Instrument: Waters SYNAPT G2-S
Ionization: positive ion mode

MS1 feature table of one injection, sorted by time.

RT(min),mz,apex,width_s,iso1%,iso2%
5.97,151.918,1.8e2,4,-,-
5.97,190.929,1.7e2,3,-,-
5.97,188.983,1.6e2,3,-,-
5.97,200.140,4.3e2,3,-,-
5.97,181.081,1.7e2,3,-,-
5.97,124.949,1.2e2,4,-,-
5.98,169.082,1.4e2,8,-,-
5.99,157.997,4.0e2,3,-,-
5.99,127.974,2.3e2,18,-,-
5.99,141.929,1.4e2,10,-,-
6.00,229.139,5.1e2,5,-,-
6.00,137.036,2.6e2,2,-,-
6.00,140.962,2.4e2,4,-,-
6.00,183.108,2.2e2,5,-,-
6.00,105.948,1.7e2,9,-,-
6.00,243.117,1.2e2,6,-,-
6.01,116.969,4.9e2,2,-,-
6.01,118.080,3.5e2,3,-,-
6.01,140.064,2.7e2,4,-,-
6.01,192.936,2.0e2,4,-,-
6.01,115.973,1.7e2,8,-,-
6.03,284.237,4.8e2,13,-,-
6.03,106.985,2.1e2,8,-,-
6.03,136.070,1.7e2,3,-,-
6.03,102.949,1.7e2,7,-,-
6.05,219.052,5.9e2,9,-,-
6.05,110.002,3.0e2,5,-,-
6.05,165.086,1.8e2,7,-,-
6.05,96.073,1.3e2,5,-,-
6.05,344.882,1.2e2,5,-,-
6.06,116.022,1.2e2,5,-,-
6.07,268.911,2.0e2,8,-,-
6.07,227.086,1.9e2,8,-,-
6.07,144.988,1.8e2,5,-,-
6.08,102.006,6.3e2,6,-,-
6.08,161.092,5.2e2,6,-,-
6.08,229.102,5.0e2,9,-,-
6.08,140.994,2.5e2,7,-,-
6.08,246.859,1.6e2,2,-,-
6.08,239.087,1.6e2,5,-,-
6.08,122.053,4.1e2,8,-,-
6.08,207.982,2.3e2,7,-,-
6.08,166.953,1.7e2,4,-,-
6.09,192.944,4.9e2,5,-,-
6.09,112.964,2.5e2,5,-,-
6.09,282.905,2.2e2,10,-,-
6.09,140.956,1.5e2,8,-,-
6.12,225.107,4.0e2,5,-,-
6.12,143.953,2.9e2,18,-,-
6.12,98.979,2.4e2,4,-,-
6.12,223.092,1.6e2,5,-,-
6.13,144.977,2.1e2,9,-,-
6.13,172.971,2.1e2,4,-,-
6.13,235.165,1.7e2,5,-,-
6.13,151.918,1.7e2,6,-,-
6.13,70.935,1.2e2,5,-,-
6.13,138.965,3.5e2,7,-,-
6.13,190.929,2.9e2,10,-,-
6.13,159.095,1.4e2,3,-,-
6.14,94.959,3.0e2,6,-,-
6.14,135.985,2.4e2,4,-,-
6.14,192.935,1.9e2,9,-,-
6.14,140.063,1.9e2,12,-,-
6.15,174.123,2.7e2,6,-,-
6.15,130.060,1.5e2,2,-,-
6.16,172.128,3.8e2,3,-,-
6.16,138.959,2.8e2,8,-,-
6.16,140.959,2.6e2,3,-,-
6.16,170.112,2.0e2,3,-,-
6.16,220.932,1.8e2,8,-,-
6.16,158.082,1.7e2,5,-,-
6.16,235.168,2.0e2,9,-,-
6.16,209.924,1.7e2,7,-,-
6.16,196.001,1.6e2,2,-,-
6.17,115.000,1.8e2,4,-,-
6.18,149.017,3.2e2,3,-,-
6.18,90.970,1.5e2,3,-,-
6.18,305.159,1.2e2,4,-,-
6.18,92.960,2.6e2,5,-,-
6.18,124.081,2.3e2,2,-,-
6.18,223.090,2.2e2,2,-,-
6.18,103.949,1.8e2,3,-,-
6.18,179.060,5.2e2,5,-,-
6.18,157.997,3.6e2,6,-,-
6.18,236.939,2.8e2,1,-,-
6.18,89.053,1.7e2,4,-,-
6.18,312.327,1.2e2,4,-,-
6.19,126.965,3.5e2,8,-,-
6.19,177.108,2.5e2,6,-,-
6.19,429.246,2.4e2,2,-,-
6.19,350.190,2.0e2,5,-,-
6.19,239.087,1.4e2,11,-,-
6.20,365.161,6.2e2,5,-,-
6.20,282.906,3.1e2,3,-,-
6.20,140.992,2.9e2,3,-,-
6.20,114.965,2.5e2,5,-,-
6.20,181.928,2.4e2,5,-,-
6.20,214.139,1.9e2,4,-,-
6.20,93.967,1.2e2,3,-,-
6.20,192.155,4.0e2,5,-,-
6.20,372.265,1.9e2,5,-,-
6.20,232.945,1.6e2,3,-,-
6.20,219.170,1.3e2,3,-,-
6.21,219.051,5.3e2,3,-,-
6.21,344.231,4.0e2,6,-,-
6.21,130.153,3.1e2,8,-,-
6.21,112.959,2.2e2,2,-,-
6.21,154.978,1.6e2,7,-,-
6.22,328.206,4.2e2,3,-,-
6.22,133.080,3.1e2,4,-,-
6.22,197.126,1.9e2,5,-,-
6.23,152.942,1.3e2,4,-,-
6.23,191.936,5.4e2,3,-,-
6.23,201.106,4.2e2,5,-,-
6.23,130.961,3.3e2,7,-,-
6.23,209.978,1.9e2,9,-,-
6.24,131.997,2.7e2,4,-,-
6.24,183.090,2.2e2,5,-,-
6.24,140.955,1.7e2,3,-,-
6.25,246.861,2.0e2,7,-,-
6.25,172.971,1.4e2,3,-,-
6.26,89.933,2.4e2,13,-,-
6.26,134.936,2.1e2,3,-,-
6.26,152.973,2.5e2,4,-,-
6.26,137.036,2.4e2,3,-,-
6.26,423.229,1.1e2,3,-,-
6.26,179.059,4.2e2,6,-,-
6.26,144.075,3.1e2,3,-,-
6.26,166.955,2.0e2,2,-,-
6.27,112.950,3.2e2,1,-,-
6.27,140.961,2.1e2,4,-,-
6.27,227.087,2.4e2,4,-,-
6.27,178.118,1.9e2,3,-,-
6.28,114.085,4.1e2,2,-,-
6.28,97.985,3.3e2,5,-,-
6.28,344.877,2.0e2,4,-,-
6.29,194.113,7.0e2,10,-,-
6.29,142.961,4.0e2,2,-,-
6.29,223.090,2.8e2,4,-,-
6.29,363.167,2.3e2,2,-,-
6.29,219.170,2.1e2,2,-,-
6.29,79.047,1.8e2,3,-,-
6.29,181.929,1.6e2,2,-,-
6.29,151.033,1.3e2,5,-,-
6.30,222.957,2.2e2,4,-,-
6.30,105.027,1.9e2,7,-,-
6.30,281.052,1.7e2,3,-,-
6.30,137.959,6.1e2,7,-,-
6.30,198.935,2.1e2,4,-,-
6.30,429.249,2.1e2,10,-,-
6.30,201.883,1.9e2,3,-,-
6.30,158.956,1.7e2,5,-,-
6.30,140.954,1.6e2,5,-,-
6.30,112.963,4.5e2,6,-,-
6.30,149.018,3.5e2,10,-,-
6.30,133.059,2.7e2,8,-,-
6.30,98.963,2.6e2,1,-,-
6.30,136.070,2.2e2,4,-,-
6.30,282.903,1.8e2,20,-,-
6.30,110.002,1.7e2,1,-,-
6.31,145.029,5.6e2,4,-,-
6.31,280.096,4.2e2,5,-,-
6.31,126.965,4.0e2,4,-,-
6.31,219.050,3.4e2,5,-,-
6.34,124.950,3.2e2,5,-,-
6.34,101.943,3.2e2,5,-,-
6.34,284.242,2.4e2,4,-,-
6.34,56.958,1.5e2,7,-,-
6.35,118.080,2.9e2,6,-,-
6.35,143.954,2.7e2,19,-,-
6.35,183.110,2.4e2,11,-,-
6.35,183.961,1.8e2,5,-,-
6.35,114.958,1.5e2,5,-,-
6.36,156.956,3.7e2,7,-,-
6.36,192.155,3.5e2,18,-,-
6.36,99.962,3.0e2,10,-,-
6.37,253.163,2.8e2,8,-,-
6.37,179.102,1.4e2,6,-,-
6.37,126.982,2.8e2,8,-,-
6.37,184.882,2.5e2,10,-,-
6.37,140.998,1.9e2,5,-,-
6.37,193.925,1.8e2,8,-,-
6.37,125.100,1.6e2,9,-,-
6.37,100.926,1.4e2,5,-,-
6.38,259.114,4.6e2,3,-,-
6.38,140.064,3.3e2,7,-,-
6.38,223.904,1.3e2,5,-,-
6.38,245.135,4.5e2,6,-,-
6.38,136.924,3.7e2,6,-,-
6.38,130.001,3.3e2,14,-,-
6.38,122.090,2.5e2,11,-,-
6.40,190.929,4.1e2,5,-,-
6.40,200.141,3.7e2,16,-,-
6.40,261.131,3.1e2,6,-,-
6.40,122.054,2.3e2,22,-,-
6.42,277.095,3.6e2,5,-,-
6.42,140.957,2.6e2,7,-,-
6.42,112.960,2.4e2,12,-,-
6.42,287.083,1.4e2,6,-,-
6.43,116.971,5.0e2,4,-,-
6.43,138.965,3.1e2,6,-,-
6.43,90.970,1.9e2,7,-,-
6.45,99.954,3.3e2,8,-,-
6.45,131.924,3.3e2,15,-,-
6.45,89.064,2.3e2,19,-,-
6.46,187.123,2.0e2,7,-,-
6.48,103.947,4.8e2,4,-,-
6.49,200.143,3.9e2,3,-,-
6.49,181.983,1.6e2,6,-,-
6.51,171.094,6.2e2,14,-,-
6.51,177.122,4.9e2,10,-,-
6.51,130.059,1.9e2,9,-,-
6.51,140.988,1.0e2,10,-,-
6.52,133.081,4.5e2,4,-,-
6.52,140.062,3.4e2,10,-,-
6.52,155.065,2.5e2,7,-,-
6.57,174.182,6.6e2,8,-,-
6.57,163.034,1.8e2,10,-,-
6.58,174.180,5.2e2,13,-,-
6.58,116.970,4.1e2,8,-,-
6.58,217.127,3.7e2,12,-,-
6.58,448.283,2.6e2,8,-,-
6.58,92.960,2.4e2,14,-,-
6.58,170.972,2.4e2,22,-,-
6.58,97.955,1.9e2,7,-,-
6.58,88.975,1.8e2,7,-,-
6.58,193.924,1.6e2,9,-,-
6.58,88.007,1.4e2,7,-,-
6.59,229.102,3.1e2,20,-,-
6.59,112.949,2.8e2,20,-,-
6.59,139.957,2.0e2,16,-,-
6.61,149.018,5.3e2,16,-,-
6.61,209.923,2.4e2,7,-,-
6.61,121.022,1.6e2,11,-,-
6.61,133.922,1.2e2,12,-,-
6.61,126.980,1.1e2,8,-,-
6.63,273.127,2.4e2,4,-,-
6.63,140.991,2.2e2,8,-,-
6.64,231.084,2.4e2,4,-,-
6.64,179.102,2.1e2,7,-,-
6.65,133.059,1.7e2,7,-,-
6.65,124.081,1.5e2,16,-,-
6.67,199.177,5.5e2,9,-,-
6.67,159.111,2.9e2,6,-,-
6.67,142.961,2.8e2,20,-,-
6.67,140.961,2.5e2,7,-,-
6.67,90.970,2.0e2,5,-,-
6.67,173.044,1.8e2,18,-,-
6.68,284.236,4.5e2,9,-,-
6.68,199.147,3.8e2,9,-,-
6.68,192.936,2.8e2,17,-,-
6.68,174.121,2.1e2,3,-,-
6.68,93.968,1.7e2,5,-,-
6.68,229.139,6.9e2,7,-,-
6.68,172.128,2.5e2,22,-,-
6.68,158.955,1.9e2,8,-,-
6.68,105.947,1.9e2,4,-,-
6.68,184.882,1.8e2,8,-,-
6.68,135.984,1.6e2,8,-,-
6.69,145.031,3.1e2,5,-,-
6.69,174.144,3.0e2,8,-,-
6.71,118.026,3.1e2,7,-,-
6.71,141.979,2.7e2,11,-,-
6.71,112.961,2.6e2,7,-,-
6.71,177.944,2.2e2,5,-,-
6.71,141.929,1.7e2,8,-,-
6.72,217.126,3.9e2,6,-,-
6.72,143.953,1.8e2,18,-,-
6.76,110.003,3.5e2,5,-,-
6.77,135.038,1.1e2,12,-,-
6.78,181.929,2.1e2,13,-,-
6.78,115.973,1.4e2,8,-,-
6.79,174.123,2.3e2,6,-,-
6.79,105.947,1.8e2,8,-,-
6.81,251.122,3.3e2,13,-,-
6.81,268.911,2.3e2,4,-,-
6.81,95.966,2.3e2,15,-,-
6.82,114.962,2.6e2,10,-,-
6.82,163.034,2.3e2,6,-,-
6.82,218.112,2.2e2,6,-,-
6.82,134.936,1.7e2,12,-,-
6.82,133.059,1.3e2,4,-,-
6.82,105.027,1.0e2,9,-,-
6.84,230.888,6.6e2,25,-,-
6.84,275.144,2.7e2,18,-,-
6.84,127.973,2.1e2,7,-,-
6.85,191.138,3.9e2,4,-,-
6.85,191.937,2.9e2,10,-,-
6.85,101.958,2.1e2,6,-,-
6.85,151.031,1.1e2,6,-,-
6.86,195.096,2.3e2,7,-,-
6.88,284.238,4.1e2,13,-,-
6.88,166.954,3.0e2,18,-,-
6.88,195.116,2.6e2,5,-,-
6.88,227.123,2.4e2,8,-,-
6.88,239.085,2.4e2,6,-,-
6.90,170.090,3.1e2,6,-,-
6.90,236.165,3.0e2,12,-,-
6.90,139.958,2.2e2,19,-,-
6.90,97.954,2.1e2,9,-,-
6.91,413.274,3.1e2,5,-,-
6.91,229.099,2.5e2,3,-,-
6.91,429.250,2.2e2,15,-,-
6.91,246.861,1.8e2,10,-,-
6.92,89.933,2.9e2,15,-,-
6.92,235.167,2.5e2,5,-,-
6.92,283.152,2.1e2,8,-,-
6.92,138.966,2.1e2,20,-,-
6.92,216.130,1.6e2,8,-,-
6.93,191.139,4.5e2,22,-,-
6.93,97.984,2.7e2,18,-,-
6.93,92.960,2.6e2,9,-,-
6.93,172.972,1.9e2,18,-,-
6.94,245.134,3.6e2,27,-,-
6.94,142.956,2.5e2,7,-,-
6.94,115.957,2.2e2,23,-,-
6.94,99.505,2.1e2,21,-,-
6.94,82.007,1.7e2,6,-,-
6.94,112.961,1.7e2,10,-,-
6.98,140.990,2.2e2,10,-,-
6.98,162.123,1.9e2,8,-,-
6.99,124.950,2.5e2,6,-,-
6.99,89.064,2.1e2,6,-,-
7.01,280.096,4.0e2,19,-,-
7.02,209.980,2.9e2,10,-,-
7.02,166.953,2.2e2,10,-,-
7.02,231.118,3.8e2,7,-,-
7.02,229.102,2.3e2,3,-,-
7.02,599.342,2.3e2,5,-,-
7.02,388.262,1.7e2,6,-,-
7.02,215.084,1.7e2,4,-,-
7.03,150.122,4.6e2,10,-,-
7.03,195.119,2.5e2,8,-,-
7.04,136.925,4.4e2,9,-,-
7.04,174.122,2.2e2,10,-,-
7.04,177.107,1.9e2,7,-,-
7.04,163.070,1.6e2,6,-,-
7.06,277.095,4.2e2,10,-,-
7.06,114.965,2.9e2,5,-,-
7.06,163.034,2.1e2,7,-,-
7.08,195.909,5.8e2,7,-,-
7.08,177.122,4.1e2,16,-,-
7.08,304.211,3.0e2,6,-,-
7.08,192.940,2.2e2,6,-,-
7.08,139.070,1.8e2,7,-,-
7.08,490.294,1.6e2,6,-,-
7.08,218.106,2.2e2,10,-,-
7.08,172.106,2.0e2,7,-,-
7.08,371.231,1.9e2,8,-,-
7.08,125.077,1.3e2,7,-,-
7.10,216.126,3.2e2,7,-,-
7.10,207.982,2.0e2,9,-,-
7.10,98.980,1.6e2,4,-,-
7.12,525.298,6.7e2,6,-,-
7.12,183.090,2.2e2,31,-,-
7.12,158.956,2.1e2,16,-,-
7.12,225.106,2.1e2,13,-,-
7.12,167.912,1.6e2,11,-,-
7.14,161.089,5.2e2,6,-,-
7.14,284.237,5.1e2,7,-,-
7.14,231.120,3.3e2,12,-,-
7.15,137.958,4.5e2,11,-,-
7.15,541.275,4.4e2,6,-,-
7.16,170.091,3.2e2,14,-,-
7.16,230.885,3.1e2,6,-,-
7.16,95.967,3.0e2,7,-,-
7.16,91.047,2.0e2,12,-,-
7.16,283.151,1.9e2,6,-,-
7.19,192.936,2.3e2,6,-,-
7.19,110.002,2.3e2,10,-,-
7.20,172.108,3.7e2,6,-,-
7.20,172.128,2.7e2,8,-,-
7.20,150.122,1.9e2,8,-,-
7.21,216.124,3.4e2,4,-,-
7.21,114.957,2.4e2,5,-,-
7.21,239.089,2.3e2,5,-,-
7.21,124.958,1.7e2,10,-,-
7.21,257.134,1.4e2,4,-,-
7.22,126.965,4.3e2,28,-,-
7.22,280.099,4.0e2,4,-,-
7.22,416.256,3.9e2,3,-,-
7.22,105.947,2.3e2,17,-,-
7.22,255.119,2.3e2,7,-,-
7.22,115.958,2.2e2,13,-,-
7.23,89.933,1.5e2,4,-,-
7.23,570.338,3.3e2,3,-,-
7.23,227.122,3.2e2,8,-,-
7.23,182.188,1.9e2,6,-,-
7.23,235.045,1.8e2,4,-,-
7.25,585.301,5.6e2,4,-,-
7.25,287.147,4.4e2,4,-,-
7.25,282.905,2.3e2,3,-,-
7.25,245.132,1.6e2,6,-,-
7.27,565.377,7.1e2,5,-,-
7.27,192.944,2.4e2,2,-,-
7.27,143.953,2.4e2,12,-,-
7.27,104.064,1.3e2,3,-,-
7.27,209.926,1.2e2,3,-,-
7.27,190.929,3.9e2,2,-,-
7.27,182.184,3.9e2,5,-,-
